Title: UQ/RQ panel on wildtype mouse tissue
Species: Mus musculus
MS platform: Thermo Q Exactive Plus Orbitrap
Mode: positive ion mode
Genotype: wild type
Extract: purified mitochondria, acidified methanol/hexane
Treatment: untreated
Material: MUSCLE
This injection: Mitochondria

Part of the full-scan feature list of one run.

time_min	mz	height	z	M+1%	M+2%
6.28	692.609	1.8e4	-	-	-
6.28	942.789	1.6e4	-	-	-
6.28	797.729	1.5e4	-	-	-
6.28	609.594	1.5e4	-	-	-
6.28	652.587	1.4e4	-	-	-
6.28	876.682	1.2e4	-	-	-
6.29	636.592	4.4e4	1	53	-
6.29	909.685	2.6e4	-	-	-
6.29	931.738	2.4e4	-	-	-
6.29	985.694	2.2e4	-	-	-
6.29	617.468	1.9e4	-	-	-
6.29	692.621	1.8e4	1	54	-
6.29	665.592	1.5e4	-	-	-
6.29	761.585	1.5e4	-	-	-
6.29	627.579	1.3e4	-	-	-
6.29	977.835	1.3e4	-	-	-
6.30	612.556	4.2e4	-	-	-
6.30	605.406	1.8e4	-	-	-
6.30	662.609	1.7e4	-	-	-
6.31	911.712	2.0e4	-	-	-
6.31	806.753	1.3e4	-	-	-
6.31	712.611	1.3e4	-	-	-
6.31	776.572	1.2e4	-	-	-
6.32	972.730	3.0e4	-	-	-
6.32	811.561	1.3e4	-	-	-
6.33	626.579	3.0e4	-	-	-
6.33	947.722	2.1e4	-	-	-
6.33	957.760	2.1e4	-	-	-
6.33	912.717	2.1e4	-	-	-
6.33	677.477	1.8e4	-	-	-
6.33	842.681	1.8e4	-	-	-
6.33	988.712	1.3e4	1	64	-
6.33	835.587	1.3e4	-	-	-
6.34	938.691	1.5e4	-	-	-
6.35	892.833	2.2e4	-	-	-
6.35	682.497	2.0e4	-	-	-
6.35	699.406	1.4e4	-	-	-
6.35	684.562	1.3e4	-	-	-
6.35	834.798	1.3e4	-	-	-
6.36	613.610	3.6e4	-	-	-
6.36	913.726	2.4e4	-	-	-
6.36	770.626	1.3e4	-	-	-
6.36	735.536	1.3e4	-	-	-
6.37	961.695	5.3e4	1	82	67
6.37	871.738	2.8e4	-	-	-
6.37	642.606	2.5e4	-	-	-
6.37	717.714	2.1e4	-	-	-
6.37	792.584	2.1e4	-	-	-
6.37	818.795	1.3e4	-	-	-
6.38	937.696	3.8e4	-	-	-
6.38	870.697	3.6e4	-	-	-
6.38	871.723	3.5e4	-	-	-
6.38	911.688	3.5e4	-	-	-
6.38	881.776	2.6e4	-	-	-
6.38	885.699	2.5e4	1	64	-
6.38	645.501	2.4e4	-	-	-
6.38	796.527	2.3e4	-	-	-
6.38	884.686	2.3e4	-	-	-
6.38	649.434	2.3e4	-	-	-
6.38	767.531	2.0e4	-	-	-
6.38	835.575	2.0e4	-	-	-
6.38	687.406	1.8e4	-	-	-
6.38	619.425	1.8e4	-	-	-
6.38	744.582	1.7e4	-	-	-
6.38	993.661	1.5e4	-	-	-
6.38	863.615	1.5e4	-	-	-
6.38	866.781	1.4e4	-	-	-
6.38	790.783	1.3e4	-	-	-
6.38	749.544	1.3e4	-	-	-
6.38	787.602	1.2e4	-	-	-
6.39	601.516	4.8e4	1	39	-
6.39	761.576	1.5e4	-	-	-
6.40	734.743	5.2e4	1	53	19
6.40	611.587	4.7e4	-	-	-
6.40	739.700	2.4e4	1	46	-
6.40	753.507	2.3e4	-	-	-
6.40	649.443	2.3e4	-	-	-
6.40	762.770	2.0e4	1	50	-
6.40	607.389	1.2e4	-	-	-
6.41	876.813	2.1e4	-	-	-
6.42	928.816	1.7e4	-	-	-
6.42	650.434	1.4e4	-	-	-
6.42	918.702	1.2e4	-	-	-
6.43	880.760	3.3e4	-	-	-
6.43	982.278	1.9e4	-	-	-
6.43	609.603	1.8e4	-	-	-
6.43	775.576	1.4e4	-	-	-
6.43	819.793	1.2e4	-	-	-
6.44	936.685	3.9e4	1	86	49
6.44	614.487	3.2e4	-	-	-
6.44	855.758	2.5e4	-	-	-
6.44	885.679	1.9e4	-	-	-
6.44	690.525	1.8e4	-	-	-
6.44	656.524	1.7e4	-	-	-
6.44	789.607	1.5e4	-	-	-
6.44	705.507	1.4e4	-	-	-
6.44	739.692	1.3e4	-	-	-
6.44	887.704	1.3e4	-	-	-
6.44	854.583	1.3e4	-	-	-
6.45	909.676	4.3e4	1	61	-
6.45	883.657	2.8e4	-	-	-
6.45	633.461	1.4e4	-	-	-
6.45	933.695	1.4e4	-	-	-
6.45	652.617	1.4e4	-	-	-
6.46	902.838	2.1e4	-	-	-
6.46	912.701	2.0e4	-	-	-
6.46	642.606	1.7e4	-	-	-
6.46	964.708	1.5e4	-	-	-
6.46	804.777	1.3e4	-	-	-
6.47	849.777	3.1e4	-	-	-
6.47	667.624	2.1e4	-	-	-
6.47	738.550	1.8e4	-	-	-
6.47	776.570	1.3e4	-	-	-
6.48	617.472	1.6e4	-	-	-
6.48	717.555	1.5e4	-	-	-
6.48	703.534	1.3e4	-	-	-
6.48	648.462	1.3e4	-	-	-
6.49	957.770	1.3e4	-	-	-
6.50	794.733	4.6e4	1	53	-
6.50	799.680	4.0e4	1	44	-
6.50	954.836	1.3e4	-	-	-
6.51	654.608	4.9e4	1	52	-
6.51	686.629	3.3e4	1	48	-
6.51	679.477	2.9e4	-	-	-
6.51	815.652	2.4e4	1	83	-
6.51	884.670	1.9e4	-	-	-
6.51	642.600	1.9e4	-	-	-
6.51	619.433	1.4e4	-	-	-
6.51	763.554	1.4e4	-	-	-
6.51	719.544	1.3e4	-	-	-
6.52	611.589	5.1e4	-	-	-
6.52	636.586	4.3e4	-	-	-
6.52	694.634	4.2e4	-	-	-
6.52	670.627	4.2e4	-	-	-
6.52	732.558	2.5e4	-	-	-
6.52	793.588	2.3e4	-	-	-
6.52	703.404	1.9e4	-	-	-
6.52	633.639	1.8e4	1	31	-
6.52	943.721	1.7e4	-	-	-
6.52	967.656	1.5e4	-	-	-
6.52	850.791	1.4e4	-	-	-
6.53	792.597	2.5e4	-	-	-
6.54	608.604	2.3e4	-	-	-
6.54	731.492	2.1e4	-	-	-
6.54	693.475	1.7e4	-	-	-
6.54	941.747	1.2e4	-	-	-
6.55	695.638	2.4e4	-	-	-
6.56	682.637	4.2e4	-	-	-
6.56	955.770	4.0e4	1	68	-
6.56	636.597	3.8e4	-	-	-
6.56	971.742	3.2e4	1	72	-
6.56	922.735	2.7e4	-	-	-
6.56	618.633	2.2e4	-	-	-
6.56	601.465	1.8e4	-	-	-
6.58	624.599	2.8e4	-	-	-
6.58	748.553	2.1e4	-	-	-
6.58	673.527	1.7e4	-	-	-
6.58	987.713	1.4e4	-	-	-
6.58	622.614	1.2e4	-	-	-
6.59	951.830	5.0e4	1	66	-
6.59	917.716	2.6e4	-	-	-
6.60	746.568	1.6e4	-	-	-
6.61	962.713	1.5e4	-	-	-
6.62	683.639	2.1e4	1	36	-
6.62	853.737	1.7e4	-	-	-
6.62	648.475	1.6e4	-	-	-
6.62	843.692	1.3e4	-	-	-
6.63	952.848	2.5e4	-	-	-
6.63	943.705	1.5e4	-	-	-
6.63	918.719	1.5e4	-	-	-
6.63	791.562	1.2e4	-	-	-
6.64	686.425	4.6e4	-	-	-
6.64	664.620	4.5e4	1	59	-
6.64	698.659	3.1e4	-	-	-
6.64	922.716	2.7e4	-	-	-
6.64	631.546	2.7e4	-	-	-
6.64	792.588	2.2e4	-	-	-
6.64	727.464	2.2e4	-	-	-
6.64	884.693	2.2e4	-	-	-
6.64	961.707	1.7e4	-	-	-
6.64	858.660	1.6e4	-	-	-
6.64	953.837	1.6e4	-	-	-
6.64	749.549	1.4e4	-	-	-
6.64	863.620	1.3e4	-	-	-
6.64	691.029	1.3e4	-	-	-
6.64	811.566	1.2e4	-	-	-
6.65	933.711	2.6e4	1	60	-
6.65	652.632	2.4e4	1	52	-
6.65	885.696	2.0e4	-	-	-
6.65	677.488	1.8e4	-	-	-
6.65	949.690	1.7e4	-	-	-
6.65	777.581	1.6e4	-	-	-
6.65	707.486	1.3e4	-	-	-
6.65	687.548	1.3e4	-	-	-
6.66	774.587	1.5e4	-	-	-
6.67	912.818	2.7e4	-	-	-
6.67	793.593	1.8e4	-	-	-
6.67	852.729	1.2e4	-	-	-
6.68	851.721	1.4e4	-	-	-
6.68	889.808	1.4e4	-	-	-
6.69	832.638	1.6e4	-	-	-
6.69	842.685	1.4e4	-	-	-
6.70	744.579	1.5e4	-	-	-
6.71	834.759	4.9e4	1	64	44
6.71	880.632	4.4e4	-	-	-
6.71	855.687	3.7e4	-	-	-
6.71	862.788	2.7e4	1	45	48
6.71	974.757	2.2e4	-	-	-
6.71	975.766	2.2e4	-	-	-
6.71	703.416	2.0e4	-	-	-
6.71	604.611	1.9e4	-	-	-
6.71	913.795	1.5e4	-	-	-
6.71	814.661	1.3e4	-	-	-
6.71	830.646	1.2e4	-	-	-
6.72	839.716	4.1e4	1	58	-
6.72	929.737	4.0e4	-	-	-
6.72	856.677	2.6e4	1	55	55
6.72	726.454	2.5e4	-	-	-
6.72	910.694	2.3e4	-	-	-
6.72	774.579	1.6e4	-	-	-
6.72	776.579	1.5e4	-	-	-
6.72	936.699	1.3e4	-	-	-
6.73	706.710	1.2e4	-	-	-
6.75	808.744	2.0e4	1	80	-
6.75	957.781	1.6e4	1	78	-
6.75	760.217	1.5e4	-	-	-
6.76	952.846	2.4e4	1	79	-
6.76	619.436	1.4e4	-	-	-
6.77	891.696	1.8e4	-	-	-
6.77	836.583	1.8e4	-	-	-
6.77	863.619	1.6e4	-	-	-
6.77	830.653	1.4e4	-	-	-
6.77	625.601	1.3e4	-	-	-
6.79	883.666	2.2e4	-	-	-
6.79	669.420	2.1e4	-	-	-
6.79	841.661	1.9e4	1	52	-
6.79	885.689	1.7e4	-	-	-
6.79	659.508	1.6e4	-	-	-
6.79	819.596	1.5e4	-	-	-
6.79	858.662	1.4e4	-	-	-
6.79	693.471	1.3e4	-	-	-
6.79	763.546	1.3e4	-	-	-
6.79	648.471	1.2e4	-	-	-
6.80	750.523	2.7e4	1	69	-
6.80	972.750	2.3e4	1	92	-
6.80	790.585	1.3e4	-	-	-
6.81	957.768	2.0e4	-	-	-
6.81	868.699	1.7e4	-	-	-
6.82	629.498	1.6e4	-	-	-
6.82	674.505	1.5e4	-	-	-
6.83	927.829	3.0e4	-	-	-
6.83	792.600	2.2e4	-	-	-
6.83	626.588	1.6e4	-	-	-
6.83	656.523	1.5e4	-	-	-
6.84	850.799	1.7e4	-	-	-
6.84	633.451	1.6e4	-	-	-
6.84	746.558	1.6e4	-	-	-
6.84	744.590	1.6e4	1	54	-
6.84	793.578	1.5e4	-	-	-
6.84	966.715	1.3e4	-	-	-
6.84	665.005	1.2e4	-	-	-
6.85	629.506	1.6e4	-	-	-
6.86	928.844	4.8e4	-	-	-
6.86	927.836	2.8e4	-	-	-
6.86	648.462	1.5e4	-	-	-
6.86	991.732	1.4e4	-	-	-
6.87	748.550	2.0e4	-	-	-
6.88	926.820	4.8e4	-	-	-
6.88	949.755	1.4e4	-	-	-
6.89	766.528	3.9e4	1	56	-
6.89	753.513	2.3e4	-	-	-
6.89	910.706	1.3e4	-	-	-
6.90	605.416	1.9e4	-	-	-
6.90	966.702	1.5e4	-	-	-
6.90	883.786	1.4e4	-	-	-
6.90	639.410	1.4e4	-	-	-
6.90	712.694	1.3e4	1	57	-
6.90	804.606	1.3e4	-	-	-
6.91	947.740	5.2e4	1	57	-
6.91	642.511	3.3e4	-	-	-
6.91	669.431	2.8e4	-	-	-
6.91	602.525	2.6e4	-	-	-
6.91	677.475	2.2e4	-	-	-
6.91	990.735	2.0e4	-	-	-
6.91	835.580	1.9e4	-	-	-
6.91	973.747	1.8e4	-	-	-
6.91	744.581	1.7e4	-	-	-
6.91	791.556	1.6e4	-	-	-
6.91	733.546	1.6e4	-	-	-
6.92	810.549	2.5e4	-	-	-
6.92	936.724	1.4e4	-	-	-
6.92	651.442	1.2e4	1	59	-
6.93	649.441	2.3e4	-	-	-
6.93	661.504	2.1e4	-	-	-
6.93	705.513	1.6e4	-	-	-
6.93	956.882	1.6e4	-	-	-
6.93	707.478	1.3e4	-	-	-
6.94	904.843	2.2e4	-	-	-
6.94	751.537	2.1e4	-	-	-
6.94	776.577	1.7e4	-	-	-
6.94	941.707	1.3e4	-	-	-
6.94	930.859	1.3e4	-	-	-
6.95	758.743	1.9e4	1	57	-
6.95	643.516	1.4e4	-	-	-
6.95	811.567	1.4e4	-	-	-
6.95	647.461	1.3e4	-	-	-
6.95	854.583	1.2e4	-	-	-
6.97	666.461	1.9e4	-	-	-
6.97	856.745	1.8e4	-	-	-
6.97	979.690	1.3e4	-	-	-
6.97	785.598	1.3e4	-	-	-
6.98	635.463	3.2e4	-	-	-
6.98	686.545	2.2e4	-	-	-
6.98	832.638	1.3e4	-	-	-
6.98	650.441	1.2e4	-	-	-
6.99	853.175	3.4e4	1	83	86
6.99	792.594	2.3e4	-	-	-
6.99	874.263	1.9e4	-	-	-
6.99	875.261	1.8e4	1	71	-
6.99	757.467	1.7e4	-	-	-
6.99	883.253	1.4e4	-	-	-
6.99	915.700	1.4e4	-	-	-
6.99	884.252	1.3e4	1	75	-
6.99	687.409	1.2e4	-	-	-
7.00	913.693	3.1e4	-	-	-
7.00	885.688	2.9e4	1	74	-
7.00	629.504	2.0e4	-	-	-
7.00	751.523	1.7e4	-	-	-
7.00	683.638	1.7e4	-	-	-
7.00	814.644	1.7e4	-	-	-
7.00	699.409	1.4e4	-	-	-
7.00	973.753	1.3e4	-	-	-
7.01	688.524	3.4e4	-	-	-
7.02	877.817	3.4e4	1	50	-
7.02	851.800	2.2e4	-	-	-
7.02	649.441	2.1e4	-	-	-
7.02	738.542	1.9e4	-	-	-
7.02	868.697	1.6e4	-	-	-
7.03	911.692	5.1e4	1	68	-
7.03	917.696	2.9e4	-	-	-
7.03	835.568	1.9e4	-	-	-
7.03	673.536	1.6e4	-	-	-
7.03	925.764	1.6e4	-	-	-
7.03	943.723	1.5e4	-	-	-
7.03	633.461	1.5e4	-	-	-
7.03	975.760	1.3e4	-	-	-
7.03	706.509	1.3e4	-	-	-
7.03	657.526	1.2e4	-	-	-
7.04	762.560	2.0e4	-	-	-
7.04	935.711	2.0e4	-	-	-
7.04	730.562	2.0e4	-	-	-
7.04	689.530	1.7e4	-	-	-
7.04	887.688	1.5e4	-	-	-
7.04	746.552	1.3e4	-	-	-
7.04	707.481	1.2e4	-	-	-
7.05	885.682	2.7e4	-	-	-
7.05	669.420	2.3e4	-	-	-
7.05	645.499	2.1e4	1	26	-
7.05	788.613	1.9e4	-	-	-
7.05	617.470	1.7e4	-	-	-
7.05	957.795	1.6e4	-	-	-
7.05	948.747	1.5e4	-	-	-
7.06	926.831	2.7e4	-	-	-
7.06	867.691	2.4e4	-	-	-
7.06	652.628	2.3e4	-	-	-
7.06	618.626	1.9e4	-	-	-
7.06	927.815	1.6e4	-	-	-
7.06	631.631	1.4e4	-	-	-
7.06	710.663	1.4e4	-	-	-
7.07	880.620	3.0e4	-	-	-
7.07	858.668	1.8e4	-	-	-
7.07	933.684	1.4e4	-	-	-
7.07	622.440	1.4e4	-	-	-
7.07	647.469	1.2e4	-	-	-
7.09	881.787	1.8e4	-	-	-
7.09	952.831	1.3e4	-	-	-
7.10	714.644	4.0e4	1	53	-
7.10	883.665	1.9e4	-	-	-
7.11	610.613	4.7e4	-	-	-
7.11	726.457	2.7e4	1	67	-
7.11	953.853	1.5e4	-	-	-
7.11	607.392	1.4e4	-	-	-
7.11	747.546	1.2e4	-	-	-
7.13	835.578	1.5e4	-	-	-
7.13	721.498	1.4e4	-	-	-
7.13	861.605	1.3e4	-	-	-
7.14	748.552	1.9e4	-	-	-
7.14	749.544	1.2e4	-	-	-
7.15	717.557	1.5e4	-	-	-
7.16	781.749	2.6e4	1	60	-
7.16	751.527	1.9e4	-	-	-
7.16	656.526	1.6e4	-	-	-
7.17	776.790	3.0e4	1	60	-
7.17	898.758	2.0e4	-	-	-
7.17	648.471	1.7e4	-	-	-
7.17	819.598	1.4e4	-	-	-
7.18	915.846	1.8e4	1	93	-
7.19	920.719	4.4e4	-	-	-
7.19	935.721	4.2e4	1	67	-
7.19	885.701	3.4e4	-	-	-
